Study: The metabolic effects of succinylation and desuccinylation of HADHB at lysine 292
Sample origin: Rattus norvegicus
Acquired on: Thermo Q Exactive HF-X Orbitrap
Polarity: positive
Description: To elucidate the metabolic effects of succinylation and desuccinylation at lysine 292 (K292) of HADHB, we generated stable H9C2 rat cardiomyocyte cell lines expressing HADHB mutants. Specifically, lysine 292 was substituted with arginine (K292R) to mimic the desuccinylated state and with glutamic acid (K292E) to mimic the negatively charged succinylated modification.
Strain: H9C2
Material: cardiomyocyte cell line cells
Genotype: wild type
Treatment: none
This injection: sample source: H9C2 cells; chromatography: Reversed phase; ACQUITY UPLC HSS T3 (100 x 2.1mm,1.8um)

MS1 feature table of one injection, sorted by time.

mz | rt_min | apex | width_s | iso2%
184.0970 | 2.03 | 7.4e6 | 9 | -
102.6173 | 2.03 | 7.2e6 | 38 | -
194.1178 | 2.03 | 4.3e6 | 16 | -
247.1289 | 2.03 | 3.5e6 | 12 | -
196.0040 | 2.03 | 2.2e6 | 16 | -
336.9478 | 2.03 | 1.5e6 | 9 | -
244.1042 | 2.03 | 1.3e6 | 9 | -
153.0110 | 2.03 | 1.0e6 | 21 | -
142.0862 | 2.03 | 9.6e5 | 16 | -
89.1080 | 2.03 | 9.3e5 | 5 | -
315.0632 | 2.04 | 1.1e6 | 10 | -
155.0701 | 2.04 | 9.6e5 | 13 | -
194.0380 | 2.05 | 1.7e6 | 4 | -
215.1755 | 2.05 | 1.3e6 | 5 | -
152.0705 | 2.05 | 1.1e6 | 12 | -
346.9634 | 2.05 | 8.8e5 | 7 | -
156.1385 | 2.05 | 8.6e5 | 7 | -
508.0048 | 2.06 | 4.0e6 | 26 | -
302.1960 | 2.06 | 1.7e6 | 9 | -
317.1136 | 2.06 | 1.5e6 | 11 | -
100.0398 | 2.06 | 1.1e6 | 20 | -
254.8169 | 2.06 | 1.1e6 | 7 | -
198.0974 | 2.06 | 1.0e6 | 9 | -
128.1074 | 2.06 | 9.2e5 | 7 | -
187.0947 | 2.06 | 9.2e5 | 10 | -
135.0808 | 2.06 | 9.1e5 | 10 | -
226.0972 | 2.06 | 8.8e5 | 14 | -
195.0651 | 2.08 | 4.3e6 | 78 | -
308.9245 | 2.08 | 3.1e6 | 5 | -
309.1754 | 2.08 | 2.4e6 | 4 | -
143.1069 | 2.08 | 2.3e6 | 24 | -
223.1072 | 2.08 | 1.7e6 | 14 | -
129.0546 | 2.08 | 1.7e6 | 11 | -
382.5715 | 2.08 | 1.1e6 | 3 | -
217.1801 | 2.08 | 1.1e6 | 9 | -
151.0617 | 2.08 | 9.3e5 | 4 | -
251.0472 | 2.08 | 9.0e5 | 10 | -
282.1471 | 2.09 | 2.1e6 | 5 | -
645.2699 | 2.09 | 1.9e6 | 5 | -
272.1031 | 2.09 | 1.7e6 | 6 | -
248.1537 | 2.09 | 1.3e6 | 5 | -
410.5698 | 2.09 | 9.9e5 | 4 | -
684.1982 | 2.09 | 9.4e5 | 6 | -
520.1403 | 2.09 | 9.3e5 | 14 | -
516.2284 | 2.10 | 6.4e6 | 7 | -
274.0920 | 2.10 | 4.1e6 | 7 | -
128.1434 | 2.10 | 3.4e6 | 43 | -
740.3553 | 2.10 | 1.9e6 | 7 | -
423.8973 | 2.10 | 1.6e6 | 7 | -
231.1701 | 2.10 | 1.5e6 | 13 | -
308.1782 | 2.10 | 1.4e6 | 6 | -
218.9845 | 2.10 | 1.3e6 | 23 | -
142.1227 | 2.10 | 9.9e5 | 19 | -
328.0103 | 2.10 | 9.2e5 | 7 | -
292.1027 | 2.11 | 2.4e6 | 6 | -
536.7990 | 2.11 | 2.4e6 | 4 | -
391.2316 | 2.11 | 2.1e6 | 4 | -
392.1473 | 2.12 | 4.5e6 | 9 | -
537.0471 | 2.12 | 2.6e6 | 3 | -
255.1709 | 2.12 | 2.4e6 | 7 | -
260.1499 | 2.12 | 2.3e6 | 6 | -
578.2997 | 2.12 | 1.6e6 | 7 | -
192.1060 | 2.12 | 1.0e6 | 5 | -
335.2785 | 2.12 | 9.7e5 | 17 | -
202.9694 | 2.12 | 9.6e5 | 16 | -
223.0211 | 2.14 | 2.1e6 | 7 | -
543.1901 | 2.14 | 1.0e6 | 5 | -
300.6714 | 2.15 | 4.3e6 | 5 | -
716.3043 | 2.15 | 2.5e6 | 5 | -
282.1190 | 2.15 | 1.4e6 | 3 | -
472.1576 | 2.15 | 1.2e6 | 3 | -
251.0003 | 2.15 | 1.1e6 | 10 | -
81.5212 | 2.16 | 6.1e6 | 65 | -
419.7412 | 2.16 | 4.2e6 | 3 | -
501.2875 | 2.16 | 4.0e6 | 3 | -
663.9862 | 2.16 | 2.3e6 | 4 | -
258.6629 | 2.16 | 1.7e6 | 5 | -
139.0754 | 2.16 | 1.4e6 | 21 | -
123.1169 | 2.16 | 1.4e6 | 5 | -
122.5474 | 2.16 | 1.3e6 | 19 | -
115.0950 | 2.16 | 1.2e6 | 10 | -
94.0457 | 2.17 | 3.7e6 | 21 | -
96.0813 | 2.17 | 1.3e6 | 4 | -
474.1720 | 2.17 | 1.2e6 | 4 | -
127.1232 | 2.17 | 1.2e6 | 20 | -
112.8960 | 2.17 | 1.0e6 | 18 | -
89.5072 | 2.19 | 6.9e6 | 61 | -
254.0921 | 2.19 | 3.4e6 | 11 | -
154.1224 | 2.19 | 2.3e6 | 10 | -
268.9980 | 2.19 | 1.5e6 | 25 | -
174.0217 | 2.19 | 1.4e6 | 6 | -
152.9949 | 2.19 | 9.9e5 | 11 | -
149.1123 | 2.20 | 8.1e6 | 6 | -
173.0790 | 2.20 | 6.4e6 | 9 | -
174.0846 | 2.20 | 6.4e6 | 6 | -
146.0913 | 2.20 | 3.1e6 | 7 | -
111.0441 | 2.20 | 3.1e6 | 10 | -
118.0730 | 2.20 | 2.4e6 | 4 | -
331.0023 | 2.20 | 2.4e6 | 27 | -
424.2068 | 2.20 | 2.1e6 | 10 | -
136.1059 | 2.21 | 9.7e6 | 6 | -
149.0786 | 2.21 | 8.3e6 | 5 | -
123.0966 | 2.21 | 7.8e6 | 5 | -
147.0990 | 2.21 | 6.6e6 | 7 | -
419.2482 | 2.21 | 6.4e6 | 4 | -
137.1127 | 2.21 | 6.3e6 | 7 | -
229.1551 | 2.21 | 5.1e6 | 12 | -
105.0703 | 2.21 | 3.2e6 | 7 | -
169.1337 | 2.21 | 2.5e6 | 9 | -
120.0765 | 2.21 | 2.1e6 | 12 | -
136.1118 | 2.21 | 1.9e6 | 13 | -
160.0757 | 2.22 | 7.8e6 | 7 | -
121.0840 | 2.22 | 7.0e6 | 7 | -
164.1006 | 2.22 | 2.2e6 | 4 | -
94.0736 | 2.22 | 2.1e6 | 4 | -
208.1153 | 2.22 | 2.0e6 | 8 | -
117.0703 | 2.22 | 1.8e6 | 8 | -
130.4921 | 2.22 | 1.7e6 | 34 | -
95.0799 | 2.22 | 1.7e6 | 5 | -
162.1106 | 2.22 | 1.3e6 | 7 | -
91.0548 | 2.24 | 9.6e6 | 13 | -
115.0543 | 2.24 | 7.5e6 | 7 | -
249.0608 | 2.24 | 6.8e6 | 10 | -
367.1498 | 2.24 | 6.7e6 | 6 | -
157.0835 | 2.24 | 5.5e6 | 11 | -
243.0532 | 2.24 | 2.8e6 | 5 | -
98.0607 | 2.24 | 1.6e6 | 16 | -
102.1197 | 2.24 | 1.6e6 | 12 | -
279.6856 | 2.24 | 1.5e6 | 7 | -
102.1114 | 2.24 | 1.5e6 | 13 | -
231.1040 | 2.24 | 1.4e6 | 7 | -
142.0653 | 2.25 | 9.5e6 | 6 | -
299.1052 | 2.25 | 4.0e6 | 7 | -
110.0603 | 2.25 | 2.4e6 | 64 | -
114.0554 | 2.25 | 2.3e6 | 35 | -
404.2031 | 2.25 | 1.8e6 | 4 | -
120.9664 | 2.25 | 1.4e6 | 52 | -
280.1630 | 2.27 | 3.8e6 | 142 | -
401.2515 | 2.27 | 1.7e6 | 3 | -
529.0261 | 2.29 | 5.1e6 | 4 | -
566.6913 | 2.29 | 3.7e6 | 4 | -
410.1058 | 2.29 | 3.5e6 | 7 | -
87.1004 | 2.29 | 1.0e6 | 6 | -
567.0897 | 2.30 | 4.7e6 | 6 | -
567.2917 | 2.30 | 3.1e6 | 5 | -
290.1025 | 2.30 | 1.7e6 | 5 | -
201.0728 | 2.30 | 1.5e6 | 6 | -
182.0812 | 2.30 | 1.5e6 | 29 | -
201.0887 | 2.30 | 1.4e6 | 59 | -
239.0903 | 2.30 | 1.1e6 | 72 | -
566.8863 | 2.31 | 8.2e6 | 4 | -
112.0762 | 2.31 | 2.6e6 | 7 | -
708.6075 | 2.31 | 2.3e6 | 5 | -
705.0269 | 2.31 | 2.2e6 | 4 | -
234.0798 | 2.31 | 1.8e6 | 9 | -
231.1700 | 2.31 | 1.5e6 | 7 | -
96.9224 | 2.31 | 1.3e6 | 30 | -
174.1362 | 2.31 | 1.2e6 | 12 | -
355.0705 | 2.31 | 1.2e6 | 13 | -
611.1828 | 2.31 | 1.1e6 | 32 | -
171.1379 | 2.31 | 1.1e6 | 30 | -
163.1411 | 2.31 | 1.0e6 | 5 | -
365.1927 | 2.32 | 3.1e6 | 4 | -
244.0119 | 2.32 | 3.0e6 | 4 | -
331.0021 | 2.32 | 2.5e6 | 84 | -
143.0072 | 2.32 | 2.1e6 | 5 | -
95.0496 | 2.32 | 1.5e6 | 48 | -
159.0475 | 2.32 | 1.5e6 | 4 | -
233.0590 | 2.32 | 1.4e6 | 5 | -
106.0501 | 2.32 | 1.4e6 | 18 | -
99.5317 | 2.32 | 1.1e6 | 69 | -
130.1426 | 2.32 | 1.1e6 | 5 | -
214.0891 | 2.32 | 1.1e6 | 8 | -
125.0600 | 2.32 | 1.0e6 | 16 | -
84.0580 | 2.32 | 9.2e5 | 3 | -
181.9928 | 2.32 | 8.4e5 | 21 | -
141.0103 | 2.34 | 6.5e6 | 5 | -
256.1759 | 2.34 | 6.5e6 | 5 | -
545.3311 | 2.34 | 3.0e6 | 4 | -
137.0152 | 2.34 | 2.9e6 | 4 | -
272.1777 | 2.34 | 2.4e6 | 4 | -
222.0290 | 2.34 | 1.7e6 | 4 | -
293.1846 | 2.34 | 1.7e6 | 3 | -
241.0740 | 2.34 | 1.7e6 | 5 | -
359.2660 | 2.34 | 1.6e6 | 4 | -
731.1634 | 2.34 | 1.4e6 | 8 | -
99.5125 | 2.34 | 1.4e6 | 15 | -
147.0765 | 2.34 | 1.2e6 | 20 | -
144.0237 | 2.34 | 1.1e6 | 34 | -
184.0830 | 2.34 | 9.6e5 | 31 | -
109.0765 | 2.34 | 8.5e5 | 9 | -
178.0863 | 2.34 | 8.3e5 | 26 | -
676.0896 | 2.35 | 4.7e6 | 5 | -
320.1669 | 2.35 | 3.8e6 | 4 | -
708.3558 | 2.35 | 3.7e6 | 5 | -
277.1051 | 2.35 | 2.7e6 | 6 | -
494.7140 | 2.35 | 2.6e6 | 4 | -
488.7262 | 2.35 | 2.2e6 | 4 | -
281.1135 | 2.35 | 1.9e6 | 7 | -
413.1404 | 2.35 | 1.8e6 | 6 | -
291.2523 | 2.35 | 1.6e6 | 147 | -
832.1913 | 2.35 | 1.4e6 | 4 | -
155.0389 | 2.35 | 1.1e6 | 4 | -
177.1638 | 2.35 | 1.1e6 | 26 | -
142.0863 | 2.35 | 1.1e6 | 18 | -
676.3339 | 2.36 | 5.3e6 | 4 | -
730.1700 | 2.36 | 3.9e6 | 8 | -
165.0512 | 2.36 | 1.5e6 | 101 | -
322.1951 | 2.36 | 1.1e6 | 10 | -
419.3162 | 2.36 | 1.1e6 | 71 | -
121.0285 | 2.36 | 1.0e6 | 128 | -
85.0847 | 2.36 | 9.8e5 | 34 | -
329.0042 | 2.37 | 7.0e6 | 207 | -
365.5876 | 2.37 | 3.5e6 | 7 | -
288.1638 | 2.37 | 3.3e6 | 6 | -
513.9362 | 2.37 | 2.7e6 | 4 | -
106.0656 | 2.37 | 1.1e6 | 13 | -
83.0861 | 2.37 | 9.7e5 | 29 | -
163.1246 | 2.37 | 9.4e5 | 6 | -
310.1135 | 2.37 | 8.3e5 | 29 | -
284.6489 | 2.39 | 1.0e7 | 4 | -
327.0081 | 2.39 | 7.5e6 | 155 | -
174.0216 | 2.39 | 3.4e6 | 13 | -
88.0399 | 2.39 | 2.9e6 | 77 | -
223.0641 | 2.39 | 2.0e6 | 54 | -
460.7272 | 2.39 | 1.4e6 | 4 | -
350.2113 | 2.39 | 1.3e6 | 4 | -
252.9971 | 2.39 | 1.1e6 | 13 | -
171.1011 | 2.39 | 1.1e6 | 11 | -
257.0366 | 2.39 | 9.9e5 | 18 | -
491.2604 | 2.39 | 8.6e5 | 5 | -
244.6578 | 2.40 | 8.0e6 | 5 | -
381.5262 | 2.40 | 4.2e6 | 4 | -
901.3909 | 2.40 | 3.2e6 | 5 | -
190.0497 | 2.40 | 2.3e6 | 259 | -
435.2468 | 2.40 | 1.8e6 | 4 | -
399.2444 | 2.40 | 1.4e6 | 4 | -
227.1758 | 2.40 | 1.4e6 | 4 | -
451.1983 | 2.40 | 1.3e6 | 5 | -
251.0002 | 2.40 | 1.2e6 | 17 | -
407.9666 | 2.40 | 1.0e6 | 5 | -
124.0588 | 2.40 | 9.2e5 | 66 | -
195.1745 | 2.40 | 8.8e5 | 23 | -
206.0404 | 2.40 | 8.7e5 | 28 | -
646.2389 | 2.40 | 8.3e5 | 5 | -
197.1280 | 2.41 | 3.5e6 | 8 | -
144.0481 | 2.41 | 3.2e6 | 5 | -
235.6526 | 2.41 | 2.2e6 | 5 | -
229.0991 | 2.41 | 1.3e6 | 29 | -
288.6657 | 2.41 | 1.3e6 | 5 | -
465.2331 | 2.41 | 1.1e6 | 4 | -
160.0429 | 2.41 | 8.7e5 | 5 | -
206.9917 | 2.41 | 8.7e5 | 66 | -
116.0531 | 2.41 | 8.4e5 | 7 | -
464.1271 | 2.42 | 3.8e6 | 7 | -
593.2669 | 2.42 | 3.8e6 | 6 | -
226.1081 | 2.42 | 3.5e6 | 5 | -
241.1724 | 2.42 | 2.3e6 | 4 | -
148.0505 | 2.42 | 2.3e6 | 8 | -
393.7219 | 2.42 | 1.4e6 | 5 | -
244.1544 | 2.42 | 1.2e6 | 5 | -
571.3014 | 2.42 | 1.1e6 | 3 | -
788.1711 | 2.42 | 9.2e5 | 7 | -
126.0332 | 2.42 | 8.6e5 | 10 | -
313.1051 | 2.44 | 4.1e6 | 6 | -
327.1482 | 2.44 | 3.2e6 | 5 | -
255.0901 | 2.45 | 6.7e6 | 8 | -
509.1740 | 2.45 | 1.2e6 | 8 | -
231.1206 | 2.45 | 9.4e5 | 3 | -
407.7171 | 2.45 | 8.7e5 | 4 | -
192.0684 | 2.45 | 8.6e5 | 8 | -
336.6991 | 2.46 | 6.9e6 | 5 | -
370.5680 | 2.46 | 1.9e6 | 6 | -
472.2776 | 2.46 | 9.3e5 | 5 | -
593.1571 | 2.46 | 8.6e5 | 24 | -
272.1778 | 2.47 | 3.0e6 | 5 | -
248.0953 | 2.47 | 2.2e6 | 6 | -
150.0586 | 2.47 | 1.6e6 | 50 | -
495.2217 | 2.47 | 1.2e6 | 5 | -
135.1018 | 2.47 | 9.4e5 | 8 | -
100.0398 | 2.47 | 8.4e5 | 20 | -
337.6891 | 2.49 | 3.9e6 | 4 | -
132.0769 | 2.49 | 3.5e6 | 53 | -
307.6976 | 2.49 | 2.3e6 | 7 | -
128.0423 | 2.49 | 1.4e6 | 11 | -
485.2618 | 2.49 | 1.0e6 | 6 | -
245.1865 | 2.49 | 1.0e6 | 5 | -
354.4593 | 2.49 | 8.4e5 | 7 | -
370.2314 | 2.50 | 2.6e6 | 7 | -
485.0604 | 2.50 | 1.6e6 | 4 | -
416.2504 | 2.50 | 1.1e6 | 4 | -
190.0891 | 2.50 | 9.4e5 | 6 | -
330.1668 | 2.50 | 8.5e5 | 8 | -
295.1294 | 2.51 | 5.0e6 | 7 | -
323.6821 | 2.51 | 1.2e6 | 6 | -
143.0337 | 2.52 | 3.4e6 | 53 | -
143.1070 | 2.52 | 2.5e6 | 26 | -
960.8449 | 2.52 | 1.6e6 | 6 | -
960.9728 | 2.52 | 1.2e6 | 7 | -
484.8612 | 2.52 | 1.2e6 | 4 | -
348.0695 | 2.54 | 1.7e6 | 10 | -
786.1679 | 2.54 | 1.5e6 | 9 | -
196.0040 | 2.54 | 1.5e6 | 74 | -
254.1022 | 2.54 | 1.0e6 | 7 | -
220.1004 | 2.54 | 1.0e6 | 21 | -
235.1077 | 2.54 | 9.3e5 | 8 | -
314.7053 | 2.55 | 4.2e6 | 5 | -
191.0083 | 2.55 | 3.3e6 | 18 | -
372.2202 | 2.55 | 3.1e6 | 5 | -
327.0780 | 2.55 | 1.5e6 | 9 | -
216.0608 | 2.55 | 1.5e6 | 19 | -
960.7170 | 2.55 | 1.4e6 | 7 | -
343.2158 | 2.55 | 9.5e5 | 5 | -
267.0431 | 2.56 | 4.1e6 | 17 | -
358.2085 | 2.56 | 1.8e6 | 5 | -
201.1104 | 2.56 | 1.2e6 | 13 | -
124.0394 | 2.56 | 1.2e6 | 53 | -
129.0547 | 2.57 | 1.3e6 | 23 | -
458.2422 | 2.57 | 1.3e6 | 4 | -
300.2017 | 2.59 | 1.0e7 | 5 | -
283.1751 | 2.59 | 8.4e6 | 6 | -
322.1752 | 2.59 | 2.7e6 | 5 | -
321.1310 | 2.59 | 1.9e6 | 5 | -
306.1599 | 2.59 | 1.7e6 | 6 | -
172.0970 | 2.59 | 8.3e5 | 14 | -
436.1448 | 2.60 | 1.4e6 | 8 | -
213.9827 | 2.60 | 1.2e6 | 68 | -
259.1112 | 2.60 | 1.1e6 | 21 | -
98.0606 | 2.60 | 1.1e6 | 66 | -
400.1240 | 2.60 | 1.1e6 | 9 | -
373.9644 | 2.60 | 9.3e5 | 5 | -
256.2637 | 2.60 | 8.9e5 | 25 | -
204.0687 | 2.61 | 2.9e6 | 9 | -
669.4927 | 2.61 | 1.8e6 | 5 | -
669.0938 | 2.61 | 1.6e6 | 5 | -
362.5123 | 2.61 | 9.2e5 | 5 | -
84.0812 | 2.62 | 1.0e7 | 8 | -
237.1292 | 2.62 | 6.8e6 | 7 | -
121.0649 | 2.62 | 1.4e6 | 23 | -
137.0591 | 2.64 | 2.3e6 | 9 | -
126.0332 | 2.64 | 1.1e6 | 11 | -
143.0703 | 2.64 | 8.5e5 | 12 | -
409.2311 | 2.65 | 7.0e6 | 5 | -
388.2042 | 2.65 | 2.0e6 | 7 | -
320.0785 | 2.65 | 1.9e6 | 5 | -
314.0919 | 2.65 | 9.6e5 | 8 | -
156.1385 | 2.65 | 8.9e5 | 32 | -
94.5463 | 2.65 | 8.6e5 | 22 | -
227.0605 | 2.65 | 8.4e5 | 20 | -
164.0298 | 2.65 | 8.4e5 | 5 | -
93.6023 | 2.66 | 7.2e6 | 14 | -
75.0640 | 2.66 | 6.1e6 | 274 | -
346.1975 | 2.66 | 5.1e6 | 8 | -
84.0448 | 2.66 | 4.4e6 | 174 | -
181.0837 | 2.66 | 2.6e6 | 8 | -
153.1386 | 2.66 | 2.3e6 | 6 | -
288.1232 | 2.66 | 2.0e6 | 5 | -
119.0353 | 2.66 | 1.9e6 | 5 | -
82.5377 | 2.66 | 1.4e6 | 12 | -
482.1759 | 2.66 | 8.9e5 | 5 | -
246.1703 | 2.67 | 8.9e6 | 11 | -
361.2138 | 2.67 | 7.0e6 | 5 | -
141.0913 | 2.67 | 3.4e6 | 13 | -
97.9919 | 2.67 | 2.5e6 | 211 | -
218.0849 | 2.67 | 2.4e6 | 7 | -
318.2014 | 2.67 | 2.2e6 | 5 | -
251.0471 | 2.67 | 1.7e6 | 8 | -
356.5412 | 2.67 | 1.2e6 | 3 | -
369.3522 | 2.67 | 1.2e6 | 52 | -
344.8702 | 2.67 | 1.2e6 | 4 | -
89.0795 | 2.67 | 1.1e6 | 25 | -
107.0494 | 2.67 | 8.8e5 | 16 | -
135.1171 | 2.67 | 8.4e5 | 22 | -
290.1505 | 2.69 | 5.2e6 | 5 | -
426.0986 | 2.69 | 1.0e6 | 5 | -
111.5413 | 2.69 | 9.3e5 | 5 | -
399.5564 | 2.69 | 8.4e5 | 3 | -
227.1756 | 2.70 | 2.0e6 | 5 | -
460.9871 | 2.70 | 1.2e6 | 5 | -
190.1074 | 2.70 | 1.1e6 | 8 | -
84.0812 | 2.71 | 1.0e7 | 57 | -
221.1224 | 2.71 | 2.8e6 | 6 | -
261.6407 | 2.71 | 1.9e6 | 5 | -
386.8718 | 2.71 | 1.7e6 | 5 | -
148.1058 | 2.71 | 1.1e6 | 5 | -
371.8693 | 2.71 | 1.0e6 | 4 | -
245.1866 | 2.72 | 1.8e6 | 7 | -
774.3296 | 2.72 | 1.4e6 | 7 | -
623.6931 | 2.72 | 1.4e6 | 6 | -
279.4949 | 2.72 | 1.4e6 | 5 | -
623.0647 | 2.72 | 1.3e6 | 7 | -
773.3359 | 2.74 | 3.8e6 | 8 | -
712.2197 | 2.74 | 3.3e6 | 6 | -
712.3614 | 2.74 | 2.8e6 | 7 | -
127.0866 | 2.74 | 1.7e6 | 8 | -
712.5046 | 2.74 | 1.6e6 | 5 | -
340.4645 | 2.74 | 1.4e6 | 5 | -
266.1387 | 2.74 | 1.2e6 | 4 | -
392.7504 | 2.74 | 9.1e5 | 3 | -
565.0354 | 2.74 | 8.5e5 | 5 | -
